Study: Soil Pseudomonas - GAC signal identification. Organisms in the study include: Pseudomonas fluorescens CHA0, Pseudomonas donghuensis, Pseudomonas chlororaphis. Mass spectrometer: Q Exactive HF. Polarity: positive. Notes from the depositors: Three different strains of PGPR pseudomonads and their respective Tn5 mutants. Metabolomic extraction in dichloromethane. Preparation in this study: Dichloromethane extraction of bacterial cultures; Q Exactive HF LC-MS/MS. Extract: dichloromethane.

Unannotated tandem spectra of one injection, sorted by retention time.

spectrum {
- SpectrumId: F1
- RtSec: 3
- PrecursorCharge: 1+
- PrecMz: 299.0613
m/z & abundance \\
285.0279 & 1.00 \\
268.9970 & 0.31 \\
91.0575 & 0.25 \\
283.0498 & 0.14 \\
227.0396 & 0.13 \\
73.0474 & 0.12 \\
299.0612 & 0.12 \\
193.8058 & 0.04 \\
102.8921 & 0.04 \\
84.9279 & 0.04 \\
}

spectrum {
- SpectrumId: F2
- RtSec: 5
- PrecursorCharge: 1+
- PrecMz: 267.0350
m/z & abundance \\
91.0578 & 1.00 \\
73.0473 & 0.50 \\
229.0005 & 0.28 \\
220.2764 & 0.26 \\
252.9823 & 0.21 \\
220.2496 & 0.13 \\
265.0170 & 0.11 \\
267.0315 & 0.10 \\
211.0265 & 0.08 \\
}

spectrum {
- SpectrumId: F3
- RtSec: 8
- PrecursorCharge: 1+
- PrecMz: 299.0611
m/z & abundance \\
285.0277 & 1.00 \\
268.9962 & 0.31 \\
91.0577 & 0.24 \\
283.0513 & 0.17 \\
73.0469 & 0.11 \\
227.0413 & 0.08 \\
299.0598 & 0.07 \\
225.0442 & 0.06 \\
93.0545 & 0.04 \\
141.9525 & 0.03 \\
59.0512 & 0.03 \\
}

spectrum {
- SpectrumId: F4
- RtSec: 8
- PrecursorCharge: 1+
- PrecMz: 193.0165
m/z & abundance \\
167.0551 & 1.00 \\
91.0575 & 0.27 \\
169.0351 & 0.19 \\
100.9046 & 0.17 \\
}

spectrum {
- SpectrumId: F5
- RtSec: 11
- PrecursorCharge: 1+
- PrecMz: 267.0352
m/z & abundance \\
91.0577 & 1.00 \\
73.0474 & 0.55 \\
229.0009 & 0.43 \\
222.1365 & 0.21 \\
252.9821 & 0.19 \\
222.1154 & 0.14 \\
}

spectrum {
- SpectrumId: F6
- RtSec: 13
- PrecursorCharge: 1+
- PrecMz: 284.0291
m/z & abundance \\
269.9730 & 1.00 \\
91.0579 & 0.27 \\
209.1835 & 0.27 \\
224.8834 & 0.22 \\
}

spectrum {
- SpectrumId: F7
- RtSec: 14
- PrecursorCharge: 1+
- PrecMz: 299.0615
m/z & abundance \\
299.0614 & 1.00 \\
285.0284 & 0.65 \\
91.0576 & 0.21 \\
268.9970 & 0.17 \\
283.0288 & 0.10 \\
267.0180 & 0.09 \\
224.8839 & 0.09 \\
227.0389 & 0.08 \\
86.9890 & 0.08 \\
199.0877 & 0.07 \\
73.0476 & 0.07 \\
}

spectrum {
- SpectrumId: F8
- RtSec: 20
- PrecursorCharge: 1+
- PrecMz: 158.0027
m/z & abundance \\
125.0025 & 1.00 \\
97.0079 & 0.36 \\
106.9922 & 0.20 \\
78.9975 & 0.08 \\
72.0813 & 0.05 \\
113.0600 & 0.04 \\
}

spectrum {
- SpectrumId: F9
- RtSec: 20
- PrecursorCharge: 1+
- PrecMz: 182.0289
m/z & abundance \\
159.0130 & 1.00 \\
130.9818 & 0.20 \\
116.9663 & 0.16 \\
144.9974 & 0.15 \\
156.9974 & 0.08 \\
80.9455 & 0.05 \\
131.9535 & 0.03 \\
154.9814 & 0.03 \\
144.9613 & 0.02 \\
175.0080 & 0.02 \\
}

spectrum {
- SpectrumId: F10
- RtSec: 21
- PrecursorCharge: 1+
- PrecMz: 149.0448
m/z & abundance \\
111.0237 & 1.00 \\
121.0284 & 0.74 \\
97.0076 & 0.60 \\
149.0440 & 0.58 \\
91.0574 & 0.51 \\
125.0025 & 0.38 \\
57.0341 & 0.31 \\
73.0472 & 0.29 \\
93.0365 & 0.28 \\
75.0267 & 0.24 \\
65.0391 & 0.19 \\
}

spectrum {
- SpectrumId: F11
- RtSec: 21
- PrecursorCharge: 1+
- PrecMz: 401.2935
m/z & abundance \\
74.0969 & 1.00 \\
183.1624 & 0.15 \\
54.9364 & 0.03 \\
132.9058 & 0.03 \\
277.9368 & 0.03 \\
}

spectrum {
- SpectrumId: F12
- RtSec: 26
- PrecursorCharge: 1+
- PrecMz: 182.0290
m/z & abundance \\
159.0130 & 1.00 \\
130.9818 & 0.21 \\
116.9663 & 0.18 \\
144.9973 & 0.14 \\
156.9976 & 0.06 \\
80.9455 & 0.05 \\
175.0077 & 0.04 \\
131.9532 & 0.03 \\
154.9816 & 0.02 \\
98.9559 & 0.02 \\
}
